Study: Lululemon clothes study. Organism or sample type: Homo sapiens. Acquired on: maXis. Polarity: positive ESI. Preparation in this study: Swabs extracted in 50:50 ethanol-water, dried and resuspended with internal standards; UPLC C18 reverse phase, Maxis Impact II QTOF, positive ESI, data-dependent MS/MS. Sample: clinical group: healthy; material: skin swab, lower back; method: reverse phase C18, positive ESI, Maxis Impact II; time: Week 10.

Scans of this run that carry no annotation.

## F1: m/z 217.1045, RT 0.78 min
217.103(1.00);
215.128(0.07);
201.124(0.09);
200.999(0.09);
199.107(0.08);
199.017(0.07);
194.939(0.11);
173.129(0.22);
173.108(0.10);
171.072(0.11);
170.994(0.09);
168.076(0.14);
156.076(0.09);
155.093(0.08);
144.071(0.11);
132.107(0.17);
115.088(0.18)

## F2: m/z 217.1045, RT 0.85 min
217.103(1.00);
209.096(0.10);
200.100(0.12);
189.073(0.11);
183.106(0.13);
182.970(0.09);
181.078(0.26);
177.155(0.10);
162.044(0.15);
161.075(0.07);
111.046(0.11);
89.062(0.05)

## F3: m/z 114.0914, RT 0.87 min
114.092(1.00);
87.044(0.20)

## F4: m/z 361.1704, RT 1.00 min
361.171(1.00);
345.133(0.19);
345.085(0.16);
316.142(0.15);
302.127(0.14);
289.162(0.18);
283.147(0.15);
263.042(0.21);
258.130(0.18);
253.068(0.16);
243.007(0.22);
232.084(0.20);
228.124(0.15);
227.072(0.14);
226.067(0.31);
212.083(0.22);
200.187(0.13);
188.083(0.19);
187.065(0.18);
183.064(0.18);
182.071(0.19);
175.120(0.15);
163.075(0.35);
154.051(0.18);
148.042(0.25);
140.067(0.15);
132.948(0.16);
116.076(0.23)

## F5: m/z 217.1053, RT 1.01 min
217.104(1.00);
214.037(0.13);
199.099(0.19);
198.024(0.15);
189.067(0.21);
183.102(0.24);
181.069(0.23);
172.100(0.16);
161.988(0.12);
157.076(0.20);
152.918(0.23);
152.038(0.15);
138.971(0.21);
125.096(0.21);
111.044(0.21)

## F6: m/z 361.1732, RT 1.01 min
361.171(1.00);
359.173(0.24);
342.203(0.21);
341.105(0.24);
326.073(0.24);
253.087(0.22);
246.137(0.26);
231.099(0.25);
227.165(0.27);
226.074(0.29);
214.159(0.21);
213.097(0.20);
212.089(0.22);
209.104(0.22);
208.109(0.28);
206.160(0.23);
194.028(0.24);
191.146(0.25);
188.077(0.26);
181.105(0.21);
172.071(0.20);
163.077(0.23);
159.079(0.23);
158.088(0.24);
157.082(0.20);
127.071(0.26);
115.044(0.33);
88.044(0.34)

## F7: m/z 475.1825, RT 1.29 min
458.117(0.15);
431.181(0.15);
343.239(0.22);
335.086(0.14);
331.164(0.16);
293.116(0.05);
290.028(0.13);
271.091(0.21);
256.074(0.16);
248.147(0.29);
245.111(0.22);
229.083(0.21);
229.057(0.14);
226.125(0.14);
211.113(0.30);
206.100(0.32);
205.099(1.00);
205.060(0.31);
189.069(0.22);
188.149(0.25);
188.072(0.69);
188.001(0.15)

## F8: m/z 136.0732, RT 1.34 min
136.073(1.00);
95.085(0.17)

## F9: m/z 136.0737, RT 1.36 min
136.074(1.00);
131.985(0.07)

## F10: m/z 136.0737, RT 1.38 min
136.074(1.00);
134.398(0.07)

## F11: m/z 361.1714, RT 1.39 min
361.174(1.00);
346.130(0.17);
345.129(0.34);
327.114(0.14);
318.072(0.15);
301.187(0.15);
289.151(0.50);
265.101(0.29);
255.097(0.14);
250.062(0.23);
247.120(0.14);
235.101(0.16);
230.105(0.14);
223.158(0.15);
212.095(0.23);
205.095(0.15);
188.087(0.23);
181.073(0.14);
181.046(0.20);
175.123(0.22);
165.116(0.18);
163.078(0.18);
155.073(0.22);
152.117(0.20);
143.104(0.17);
129.105(0.19);
125.099(0.20);
120.081(0.18)

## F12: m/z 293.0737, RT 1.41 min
293.073(0.26);
277.114(0.14);
277.085(0.11);
250.294(0.09);
249.081(0.14);
231.114(0.17);
224.058(0.13);
202.068(0.24);
189.095(0.26);
189.004(0.22);
183.099(0.69);
182.074(0.18);
181.071(1.00);
179.069(0.26);
174.076(0.22);
171.082(0.08);
166.090(0.28);
162.057(0.24);
144.114(0.26);
129.102(0.32);
124.050(0.23);
116.043(0.25);
114.092(0.28);
101.061(0.12)

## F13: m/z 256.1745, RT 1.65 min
241.006(0.15);
240.157(0.13);
239.728(0.09);
239.149(1.00);
238.067(0.17);
234.067(0.25);
221.033(0.16);
219.143(0.17);
214.017(0.18);
211.021(0.11);
195.140(0.18);
183.102(0.22);
165.054(0.17);
163.073(0.23);
151.111(0.27);
149.135(0.33);
133.150(0.14);
133.086(0.20);
112.077(0.20);
87.096(0.23)

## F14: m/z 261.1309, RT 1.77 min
261.131(1.00);
245.133(0.06);
245.076(0.03);
245.014(0.04);
244.158(0.03);
244.089(0.04);
243.228(0.04);
243.132(0.03);
237.133(0.04);
224.168(0.03);
220.087(0.04);
215.058(0.03);
199.068(0.04);
197.151(0.04);
174.077(0.04);
173.050(0.03);
172.064(0.05);
168.118(0.05);
166.095(0.03);
155.106(0.03);
154.061(0.04);
154.039(0.03);
145.080(0.04);
144.071(0.04);
132.109(0.03);
121.067(0.04);
102.053(0.04);
85.067(0.04)

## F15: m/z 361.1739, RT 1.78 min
361.175(1.00);
359.162(0.17);
345.136(0.28);
342.170(0.19);
331.052(0.20);
318.145(0.22);
307.150(0.20);
244.123(0.17);
234.094(0.26);
213.092(0.23);
212.087(0.19);
209.087(0.20);
191.083(0.22);
183.097(0.18);
181.100(0.20);
171.111(0.18);
169.067(0.25);
163.079(0.17);
146.102(0.46);
141.066(0.19);
140.110(0.19);
129.059(0.22);
128.083(0.30);
127.964(0.18);
115.085(0.18);
114.055(0.20);
113.072(0.21);
98.059(0.17)

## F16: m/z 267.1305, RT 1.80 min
267.132(1.00);
252.059(0.10);
250.166(0.18);
248.160(0.13);
245.007(0.19);
233.044(0.10);
209.076(0.19);
185.096(0.15);
175.162(0.13);
123.087(0.21)

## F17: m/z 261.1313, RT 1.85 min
261.131(1.00);
243.135(0.26);
242.167(0.20);
235.116(0.19);
229.109(0.14);
227.166(0.27);
227.129(0.20);
225.108(0.23);
223.087(0.24);
214.148(0.21);
210.971(0.22);
209.986(0.14);
207.099(0.25);
196.059(0.25);
181.135(0.26);
177.996(0.20);
174.057(0.21);
173.039(0.17);
172.061(0.29);
167.984(0.18);
167.102(0.27);
156.079(0.18);
143.102(0.47);
138.057(0.19);
126.059(0.30);
113.049(0.25);
102.091(0.14);
99.034(0.15)

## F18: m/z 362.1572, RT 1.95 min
362.152(1.00);
360.215(0.33);
346.124(0.33);
345.193(0.22);
345.056(0.26);
303.146(0.38);
301.176(0.22);
255.100(0.22);
237.059(0.26);
217.101(0.22);
216.082(0.40);
210.091(0.22);
208.068(0.28);
200.115(0.22);
188.074(0.25);
187.057(0.31);
181.038(0.27);
176.049(0.23);
164.083(0.22);
158.093(0.26);
144.070(0.26);
139.088(0.23);
130.045(0.21);
120.081(0.23);
115.042(0.24);
114.057(0.47);
112.039(0.21);
102.094(0.27)

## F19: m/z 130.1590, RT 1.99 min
130.159(1.00);
130.107(0.23);
130.086(0.29)

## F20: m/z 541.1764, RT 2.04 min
535.571(0.30);
513.195(0.22);
503.027(0.29);
475.243(0.21);
474.566(0.20);
434.205(0.20);
343.146(0.23);
334.128(0.29);
330.193(0.21);
307.174(0.22);
299.140(0.19);
296.073(0.19);
295.143(0.24);
281.140(0.23);
277.138(0.19);
274.097(0.19);
273.119(0.20);
271.092(1.00);
265.117(0.21);
262.188(0.24);
250.087(0.20);
238.084(0.23);
237.114(0.20);
229.080(0.23);
207.090(0.26);
201.076(0.19);
180.144(0.24);
140.060(0.22)

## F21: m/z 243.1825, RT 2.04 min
243.181(0.96);
226.110(0.13);
225.087(0.16);
209.162(0.12);
207.139(0.15);
195.095(0.15);
189.120(0.11);
184.179(0.11);
183.103(0.16);
182.854(0.13);
182.085(0.11);
178.042(0.11);
163.146(0.16);
161.072(0.11);
156.104(0.14);
154.090(0.13);
141.052(0.10);
137.078(0.15);
128.104(0.13);
124.081(0.10);
123.117(0.34);
122.915(0.10);
109.085(0.14);
107.085(0.11);
102.093(1.00);
99.058(0.12);
86.097(0.42);
84.083(0.15)

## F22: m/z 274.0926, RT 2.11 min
274.092(0.30);
257.088(0.20);
256.086(0.29);
246.112(0.19);
230.136(0.32);
219.139(0.20);
216.090(0.18);
214.075(0.19);
202.080(0.22);
185.069(0.37);
185.045(0.74);
184.060(1.00);
182.066(0.24);
173.131(0.20);
165.113(0.21);
163.032(0.18);
162.078(0.92);
162.041(0.50);
157.045(0.40);
156.073(0.19);
144.067(0.19);
142.053(0.22);
138.054(0.61);
120.951(0.22);
113.021(0.27);
113.002(0.28);
110.062(0.24);
90.059(0.35)

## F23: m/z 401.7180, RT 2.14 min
401.718(0.52);
392.720(0.68);
385.241(0.55);
384.245(0.48);
359.211(0.62);
351.205(0.46);
309.191(0.66);
305.184(0.66);
292.039(0.55);
284.171(0.48);
271.169(0.48);
270.118(0.57);
251.057(0.48);
230.071(0.57);
222.124(0.48);
215.138(0.52);
207.153(0.57);
203.109(0.55);
202.108(1.00);
202.077(0.45);
199.143(0.50);
183.099(0.55);
175.120(0.62);
173.049(0.46);
167.102(0.46);
161.062(0.66);
123.118(0.73);
84.086(0.59)

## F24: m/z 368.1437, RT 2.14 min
368.147(1.00);
366.191(0.19);
338.656(0.24);
321.124(0.57);
312.164(0.21);
299.144(0.26);
291.128(0.23);
277.091(0.40);
242.105(0.21);
235.100(0.20);
231.105(0.20);
230.103(0.21);
224.102(0.21);
221.157(0.24);
212.107(0.24);
208.166(0.24);
190.160(0.35);
187.131(0.21);
180.072(0.20);
172.139(0.29);
158.083(0.26);
157.083(0.27);
156.084(0.24);
146.045(0.25);
139.048(0.24);
138.066(0.20);
112.075(0.46);
88.121(0.26)

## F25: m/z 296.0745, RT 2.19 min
296.073(1.00);
279.120(0.08);
276.197(0.05);
276.167(0.05);
276.124(0.07);
262.105(0.05);
250.067(0.05);
236.078(0.07);
226.044(0.07);
225.039(0.18);
224.057(0.15);
220.134(0.08);
206.041(0.05);
203.111(0.05);
199.098(0.05);
187.068(0.11);
185.093(0.05);
185.047(0.09);
184.057(0.16);
183.064(0.09);
180.115(0.06);
175.086(0.06);
153.019(0.05);
137.076(0.05);
131.112(0.07);
127.042(0.07);
112.037(0.07);
99.038(0.05)

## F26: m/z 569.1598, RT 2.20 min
567.155(0.12);
562.970(0.15);
425.156(0.12);
393.213(0.11);
369.113(0.14);
360.234(0.11);
348.137(0.12);
312.049(0.12);
298.085(0.15);
297.079(0.23);
296.075(1.00);
291.158(0.11);
288.128(0.10);
285.141(0.10);
283.134(0.12);
264.158(0.10);
263.139(0.11);
249.042(0.12);
233.129(0.11);
233.095(0.14);
225.141(0.11);
225.087(0.12);
225.035(0.12);
223.092(0.14);
185.085(0.11);
184.066(0.15);
181.049(0.14);
157.098(0.11)

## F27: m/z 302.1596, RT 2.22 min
302.159(1.00);
284.198(0.11);
283.168(0.12);
276.174(0.17);
275.050(0.15);
265.124(0.15);
258.134(0.13);
246.056(0.12);
241.142(0.12);
241.093(0.15);
231.104(0.12);
224.126(0.12);
221.048(0.12);
212.087(0.13);
207.134(0.11);
201.110(0.11);
191.097(0.11);
191.069(0.12);
188.072(0.19);
170.113(0.11);
165.062(0.12);
157.084(0.11);
139.039(0.13);
137.062(0.12);
115.038(0.13);
109.064(0.15);
107.085(0.12);
99.054(0.11)

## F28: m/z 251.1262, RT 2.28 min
235.103(0.70);
234.039(0.30);
233.137(0.54);
233.092(0.41);
225.117(0.24);
224.054(0.65);
215.143(0.51);
215.122(0.65);
208.067(0.73);
206.037(0.73);
196.123(0.59);
193.125(0.59);
191.038(0.68);
184.079(0.86);
181.062(0.51);
180.072(0.65);
175.133(0.59);
160.005(0.65);
158.116(0.65);
149.096(0.54);
135.115(1.00)

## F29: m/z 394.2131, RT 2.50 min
394.211(1.00);
380.694(0.30);
346.119(0.33);
331.693(0.48);
328.119(0.36);
319.199(0.32);
310.099(0.37);
294.146(0.33);
290.286(0.33);
290.211(0.36);
286.050(0.38);
284.191(0.30);
263.175(0.39);
247.129(0.31);
228.134(0.37);
220.158(0.39);
220.096(0.33);
216.114(0.29);
211.070(0.42);
209.081(0.30);
195.134(0.29);
195.098(0.42);
191.069(0.31);
189.117(0.33);
166.085(0.29);
137.101(0.29);
135.096(0.35);
111.086(0.38)

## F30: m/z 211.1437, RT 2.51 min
211.143(1.00);
195.151(0.10);
195.093(0.19);
194.115(0.07);
194.090(0.07);
193.087(0.12);
169.088(0.09);
165.090(0.11);
157.046(0.11);
155.153(0.22);
155.128(0.07);
154.073(0.20);
150.070(0.10);
149.061(0.21);
130.127(0.07);
119.060(0.12);
111.080(0.12);
105.029(0.11);
98.028(0.14);
94.070(0.18)

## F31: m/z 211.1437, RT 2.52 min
211.143(1.00);
196.128(0.12);
196.100(0.12);
195.096(0.16);
193.111(0.10);
193.067(0.16);
184.152(0.10);
183.123(0.14);
169.083(0.12);
166.120(0.07);
155.066(0.16);
149.064(0.15);
127.092(0.15);
119.061(0.12);
111.080(0.07);
99.044(0.19)

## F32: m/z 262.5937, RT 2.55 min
252.093(0.25);
251.085(1.00);
247.028(0.29);
244.098(0.27);
243.125(0.41);
233.254(0.26);
221.128(0.29);
217.119(0.29);
209.164(0.42);
209.116(0.33);
206.088(0.39);
202.105(0.28);
201.124(0.40);
199.107(0.38);
199.070(0.30);
193.083(0.26);
190.101(0.25);
187.033(0.34);
185.101(0.31);
180.075(0.29);
179.026(0.38);
167.113(0.28);
161.057(0.42);
154.085(0.24);
149.096(0.30);
145.094(0.48);
110.975(0.33);
110.096(0.25)

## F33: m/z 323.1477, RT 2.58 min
323.146(1.00);
321.265(0.17);
321.162(0.20);
321.122(0.22);
307.163(0.22);
305.191(0.19);
304.152(0.18);
250.105(0.17);
250.074(0.21);
242.005(0.16);
219.060(0.14);
211.125(0.27);
211.101(0.15);
203.063(0.27);
202.100(0.16);
158.113(0.26);
157.096(0.27);
150.957(0.32);
145.053(0.28);
144.069(0.29);
131.110(0.26);
125.095(0.26);
121.085(0.16);
115.114(0.21);
114.093(0.31);
113.074(0.24);
98.063(0.22);
95.048(0.17)

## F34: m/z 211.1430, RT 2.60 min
211.141(1.00);
196.095(0.15);
195.096(0.18);
194.159(0.12);
194.112(0.13);
183.105(0.08);
179.072(0.16);
175.112(0.13);
169.119(0.12);
165.085(0.11);
155.103(0.11);
153.092(0.23);
151.111(0.18);
149.091(0.09);
135.085(0.09);
125.059(0.12);
120.083(0.11);
109.028(0.18);
105.073(0.16)

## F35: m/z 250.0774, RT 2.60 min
250.076(1.00);
237.041(0.47);
234.131(0.44);
234.076(0.24);
233.150(0.33);
233.123(0.37);
232.116(0.43);
217.242(0.09);
217.148(0.27);
211.070(0.44);
209.116(0.34);
205.126(0.36);
203.146(0.20);
199.130(0.20);
194.120(0.33);
193.092(0.51);
193.026(0.34);
191.105(0.89);
186.051(0.34);
175.115(0.27);
141.821(0.20);
117.095(0.30);
115.095(0.50);
107.054(0.47);
95.088(0.26)

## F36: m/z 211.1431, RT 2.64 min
211.144(1.00);
195.131(0.16);
195.100(0.09);
194.120(0.05);
193.089(0.09);
193.064(0.11);
192.108(0.14);
167.070(0.12);
165.085(0.13);
163.060(0.12);
157.098(0.10);
153.088(0.14);
153.051(0.09);
151.155(0.06);
151.112(0.15);
150.131(0.09);
149.067(0.15);
133.104(0.13);
125.061(0.09);
123.043(0.13);
119.096(0.09);
105.033(0.26);
93.072(0.10)

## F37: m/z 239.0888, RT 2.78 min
239.090(1.00);
225.081(0.07);
223.174(0.07);
223.102(0.08);
220.137(0.09);
220.100(0.14);
199.087(0.08);
193.098(0.10);
191.096(0.06);
181.161(0.09);
181.135(0.11);
176.046(0.14);
174.138(0.08);
165.054(0.12);
163.072(0.07);
161.057(0.09);
151.077(0.06);
143.086(0.08);
141.094(0.09);
127.069(0.09);
125.097(0.12);
121.100(0.11);
120.081(0.10);
117.091(0.09);
111.082(0.08);
106.018(0.10);
99.046(0.09);
87.081(0.09)

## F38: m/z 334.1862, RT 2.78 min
334.185(1.00);
332.128(0.10);
319.181(0.07);
319.113(0.06);
296.179(0.06);
288.105(0.08);
284.070(0.06);
269.130(0.07);
263.143(0.06);
243.169(0.07);
237.016(0.07);
231.111(0.07);
230.156(0.08);
221.134(0.07);
220.161(0.06);
216.081(0.07);
176.128(0.09);
166.085(0.10);
151.038(0.08);
150.071(0.06);
149.062(0.14);
140.072(0.06);
137.097(0.06);
123.054(0.08);
113.059(0.16);
113.040(0.06);
110.879(0.06);
97.064(0.10)

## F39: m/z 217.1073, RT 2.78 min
217.110(1.00);
204.004(0.18);
199.096(0.19);
199.068(0.22);
195.115(0.18);
191.110(0.17);
189.096(0.46);
188.086(0.20);
183.102(0.66);
180.037(0.20);
177.047(0.25);
174.078(0.23);
173.080(0.29);
159.074(0.20);
158.128(0.27);
157.122(0.33);
156.072(0.17);
155.073(0.25);
141.070(0.20);
139.112(0.26);
129.057(0.24);
128.978(0.26);
114.085(0.20);
113.098(0.17);
111.047(0.22);
110.110(0.23);
95.088(0.26);
87.059(0.23)

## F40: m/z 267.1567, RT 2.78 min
267.155(1.00);
265.104(0.22);
255.081(0.30);
251.127(0.22);
250.119(0.23);
249.152(0.30);
249.116(0.22);
249.089(0.40);
248.172(0.17);
226.110(0.22);
215.040(0.25);
196.104(0.24);
191.069(0.21);
190.134(0.19);
188.026(0.16);
187.075(0.20);
179.103(0.19);
178.087(0.19);
177.054(0.17);
175.078(0.31);
167.084(0.26);
166.090(0.26);
164.084(0.25);
163.055(0.22);
147.096(0.27);
146.095(0.21);
138.092(0.22);
85.069(0.18)

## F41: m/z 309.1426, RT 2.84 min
309.144(1.00);
307.203(0.39);
307.192(0.17);
307.185(0.17);
307.151(0.50);
298.043(0.16);
291.090(0.19);
275.180(0.15);
265.142(0.21);
261.112(0.17);
250.106(0.20);
237.094(0.33);
230.156(0.19);
219.082(0.19);
218.127(0.15);
214.189(0.15);
211.079(0.17);
207.139(0.17);
167.077(0.14);
163.078(0.20);
149.097(0.15);
141.093(0.17);
139.053(0.15);
135.122(0.16);
109.065(0.17);
107.089(0.17);
97.064(0.18);
83.088(0.15)

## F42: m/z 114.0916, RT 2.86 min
114.092(1.00);
95.092(0.03)

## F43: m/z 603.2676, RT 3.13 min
600.866(0.09);
599.948(0.07);
594.114(0.09);
589.304(0.08);
565.257(0.07);
548.349(0.09);
518.252(0.08);
497.741(0.09);
494.272(0.07);
433.177(0.08);
419.163(0.08);
416.165(0.19);
415.165(1.00);
404.117(0.07);
307.144(0.08);
296.190(0.08);
287.109(0.07);
281.093(0.11);
275.169(0.08);
264.087(0.12);
263.079(0.35);
247.129(0.07);
245.070(0.12);
227.059(0.27);
217.134(0.07);
210.119(0.07);
205.084(0.08);
191.023(0.08)

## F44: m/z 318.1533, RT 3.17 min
316.185(0.16);
316.153(0.18);
300.233(0.22);
289.110(0.19);
281.187(0.15);
281.154(0.28);
257.134(0.17);
257.060(0.17);
237.114(0.16);
234.103(0.18);
228.122(0.27);
223.164(0.15);
204.124(0.19);
200.130(0.33);
199.076(0.16);
187.114(0.31);
184.065(0.16);
183.098(0.18);
156.084(0.17);
150.060(0.16);
144.061(0.30);
143.107(0.20);
133.067(0.20);
115.078(0.18);
108.054(0.17);
107.050(1.00);
107.029(0.18);
86.099(0.18)

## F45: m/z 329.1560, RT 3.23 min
329.157(1.00);
327.180(0.23);
312.189(0.12);
311.131(0.17);
310.096(0.20);
308.167(0.13);
297.194(0.18);
295.189(0.21);
293.205(0.12);
275.172(0.17);
251.124(0.11);
232.142(0.17);
211.073(0.22);
210.148(0.12);
210.053(0.15);
185.172(0.11);
183.102(0.13);
183.078(0.16);
181.028(0.10);
175.120(0.14);
156.067(0.12);
149.045(0.17);
141.094(0.12);
137.064(0.15);
116.074(0.20);
114.093(0.15);
95.087(0.22);
93.072(0.18)

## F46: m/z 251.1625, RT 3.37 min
251.162(1.00);
234.115(0.10);
233.111(0.08);
232.142(0.07);
222.154(0.08);
211.096(0.09);
208.126(0.07);
207.136(0.08);
207.067(0.10);
206.150(0.11);
204.178(0.12);
194.051(0.08);
190.118(0.09);
187.111(0.12);
175.067(0.07);
170.118(0.08);
167.036(0.09);
155.004(0.12);
154.120(0.14);
152.040(0.11);
149.087(0.10);
140.110(0.09);
139.084(0.12);
133.099(0.10);
117.086(0.10);
115.080(0.11);
101.053(0.12);
99.046(0.10)

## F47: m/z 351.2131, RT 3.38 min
351.214(1.00);
349.309(0.08);
349.230(0.12);
349.168(0.12);
336.184(0.09);
335.184(0.08);
335.154(0.11);
333.298(0.20);
333.208(0.16);
306.132(0.23);
303.059(0.11);
293.130(0.09);
281.144(0.12);
266.140(0.11);
262.104(0.09);
261.141(0.11);
251.105(0.09);
235.101(0.10);
229.127(0.10);
227.139(0.10);
216.105(0.14);
210.079(0.10);
198.094(0.09);
168.995(0.09);
145.084(0.09);
135.066(0.11);
120.079(0.14);
109.039(0.12)

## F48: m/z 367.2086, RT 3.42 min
367.210(1.00);
365.193(0.22);
365.131(0.19);
349.207(0.24);
338.108(0.19);
335.039(0.19);
332.209(0.25);
328.019(0.20);
310.180(0.19);
293.144(0.19);
293.065(0.20);
269.163(0.20);
253.143(0.22);
251.125(0.20);
233.087(0.20);
211.131(0.18);
207.108(0.21);
203.109(0.23);
189.136(0.18);
181.127(0.20);
165.090(0.17);
163.124(0.18);
159.099(0.20);
149.162(0.25);
133.090(0.20);
117.091(0.25);
111.082(0.17);
95.052(0.18)

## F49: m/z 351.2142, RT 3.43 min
351.214(1.00);
349.195(0.19);
335.189(0.15);
333.209(0.29);
311.075(0.14);
285.176(0.13);
271.200(0.15);
235.092(0.16);
235.067(0.15);
224.168(0.16);
217.140(0.15);
216.108(0.16);
216.088(0.16);
213.115(0.15);
208.135(0.19);
207.131(0.14);
199.105(0.14);
191.061(0.15);
183.102(0.13);
180.102(0.15);
173.152(0.15);
144.063(0.13);
139.077(0.14);
127.076(0.16);
126.099(0.15);
120.081(0.17);
119.086(0.14);
111.032(0.15)

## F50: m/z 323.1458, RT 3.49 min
323.149(1.00);
321.219(0.15);
321.165(0.19);
315.710(0.13);
307.233(0.13);
305.170(0.13);
305.111(0.10);
300.095(0.18);
293.112(0.19);
287.203(0.10);
283.295(0.13);
279.120(0.12);
277.144(0.10);
276.190(0.14);
275.132(0.10);
265.120(0.18);
263.172(0.11);
230.833(0.10);
224.096(0.14);
221.092(0.11);
218.806(0.16);
218.121(0.17);
213.187(0.16);
190.082(0.13);
167.120(0.14);
159.079(0.13);
157.066(0.16);
153.101(0.11)

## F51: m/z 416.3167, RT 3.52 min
416.316(1.00);
414.288(0.19);
399.229(0.19);
387.140(0.17);
373.166(0.25);
363.436(0.15);
356.243(0.18);
322.202(0.17);
322.123(0.16);
320.171(0.18);
310.187(0.15);
305.129(0.19);
291.189(0.18);
286.130(0.31);
265.101(0.20);
258.139(0.15);
236.106(0.17);
233.087(0.22);
232.153(0.15);
218.194(0.21);
209.142(0.16);
202.142(0.15);
201.136(0.23);
183.137(0.19);
167.105(0.26);
159.084(0.21);
137.098(0.15);
93.070(0.15)
